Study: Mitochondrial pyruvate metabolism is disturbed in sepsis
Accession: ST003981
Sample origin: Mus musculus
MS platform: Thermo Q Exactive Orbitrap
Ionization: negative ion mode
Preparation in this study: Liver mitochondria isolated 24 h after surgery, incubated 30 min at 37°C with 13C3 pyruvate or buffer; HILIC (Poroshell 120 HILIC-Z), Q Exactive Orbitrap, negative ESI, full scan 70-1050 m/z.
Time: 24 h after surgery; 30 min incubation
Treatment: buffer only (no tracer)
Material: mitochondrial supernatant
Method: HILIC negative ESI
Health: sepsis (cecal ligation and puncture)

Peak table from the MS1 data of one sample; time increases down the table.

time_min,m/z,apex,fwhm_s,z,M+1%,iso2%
31.83,447.343,3.6e5,20,-,-,-
31.84,634.578,7.3e5,10,1,44,-
31.85,239.059,4.6e5,11,-,-,-
31.85,651.604,4.5e5,8,1,46,-
31.85,198.186,3.2e5,21,-,-,-
31.86,355.294,5.1e6,14,1,21,-
31.86,588.511,9.1e5,13,-,-,-
31.86,213.074,6.5e5,246,-,-,-
31.86,337.234,5.8e5,14,-,-,-
31.86,354.263,5.0e5,18,-,-,-
31.86,483.416,4.8e5,14,-,-,-
31.86,1012.788,4.5e5,13,-,-,-
31.86,256.228,3.5e5,13,-,-,-
31.86,411.358,3.0e5,40,-,-,-
31.87,511.473,2.2e6,11,1,32,9
31.87,315.252,6.9e5,13,-,-,-
31.87,365.235,4.6e5,13,-,-,-
31.87,702.596,4.1e5,15,-,-,-
31.88,100.926,3.4e5,59,-,-,-
31.89,766.537,2.3e6,201,-,-,-
31.89,583.352,7.0e5,270,-,-,-
31.89,413.373,5.3e5,32,-,-,-
31.89,414.357,3.5e5,13,-,-,-
31.89,1040.819,3.1e5,12,1,76,-
31.90,701.593,8.4e5,14,-,-,-
31.90,840.573,7.7e5,243,-,-,-
31.90,1013.791,3.1e5,11,1,64,-
31.91,601.523,1.1e6,14,1,43,-
31.92,791.540,4.8e5,159,-,-,-
31.93,196.170,6.2e5,49,-,-,-
31.93,301.237,4.8e5,12,-,-,-
31.93,147.030,3.8e5,27,-,-,-
31.93,554.417,3.5e5,13,-,-,-
31.94,587.508,2.2e6,14,-,-,-
31.94,255.226,1.9e6,7,1,17,-
31.94,393.293,3.7e5,6,-,-,-
31.94,768.542,3.4e5,44,-,-,-
31.94,133.923,3.1e5,86,-,-,-
31.95,790.537,8.2e5,194,-,-,-
31.96,487.394,2.9e5,17,-,-,-
31.97,255.225,1.8e6,11,-,-,-
31.97,455.421,1.5e6,14,-,-,-
31.97,440.348,5.0e5,17,-,-,-
31.98,419.318,3.7e5,217,-,-,-
31.98,398.290,3.4e5,22,-,-,-
32.00,767.541,1.1e6,186,-,-,-
32.00,486.390,1.0e6,23,-,-,-
32.00,426.368,5.1e5,17,-,-,-
32.00,598.516,3.1e5,86,-,-,-
32.00,511.448,3.0e5,33,-,-,-
32.01,816.573,1.1e7,244,-,-,-
32.01,864.572,4.9e5,233,-,-,-
32.01,456.424,4.0e5,14,-,-,-
32.01,90.733,3.0e5,3,-,-,-
32.02,425.337,1.4e6,20,1,27,-
32.03,743.541,3.3e5,152,-,-,-
32.04,87.009,2.6e6,35,-,-,-
32.04,155.144,3.0e5,13,-,-,-
32.04,439.317,1.9e6,15,1,29,-
32.05,328.284,5.8e5,13,-,-,-
32.05,890.588,3.2e5,233,-,-,-
32.06,473.359,9.1e5,18,-,-,-
32.06,866.588,7.0e5,224,-,-,-
32.06,212.070,6.6e5,36,-,-,-
32.06,147.030,3.7e5,5,-,-,-
32.07,509.432,4.2e5,17,-,-,-
32.07,393.293,3.0e5,9,-,-,-
32.08,381.347,1.7e6,17,1,25,-
32.08,481.400,1.4e6,16,1,32,-
32.08,568.506,6.6e5,13,1,39,-
32.08,396.310,4.5e5,17,-,-,-
32.08,417.324,3.4e5,14,-,-,-
32.08,495.452,3.1e5,13,-,-,-
32.08,399.096,3.0e5,14,-,-,-
32.09,130.944,1.1e7,9,-,-,-
32.09,326.268,1.3e6,14,1,22,-
32.09,212.070,6.6e5,29,-,-,-
32.09,442.372,4.3e5,17,-,-,-
32.09,147.030,3.6e5,3,-,-,-
32.14,468.416,4.9e5,64,-,-,-
32.15,452.337,3.3e5,22,-,-,-
32.15,147.030,3.1e5,5,-,-,-
32.16,441.369,1.4e6,19,-,-,-
32.17,397.342,7.5e5,19,-,-,-
32.18,281.247,8.7e6,15,1,19,-
32.18,337.320,5.7e6,14,1,22,-
32.18,817.577,5.2e6,244,-,-,-
32.19,427.353,6.1e5,31,1,29,-
32.20,558.401,4.5e5,17,-,-,-
32.20,492.380,4.0e5,20,-,-,-
32.21,523.375,2.1e6,20,1,31,-
32.21,532.385,6.1e5,15,1,32,-
32.21,528.438,4.0e5,73,-,-,-
32.23,130.944,1.1e7,13,-,-,-
32.23,499.330,5.4e5,20,-,-,-
32.24,401.337,1.3e6,46,-,-,-
32.24,321.253,4.2e5,22,-,-,-
32.26,531.474,5.5e5,19,-,-,-
32.28,456.416,4.5e5,38,-,-,-
32.29,99.009,6.7e5,22,-,-,-
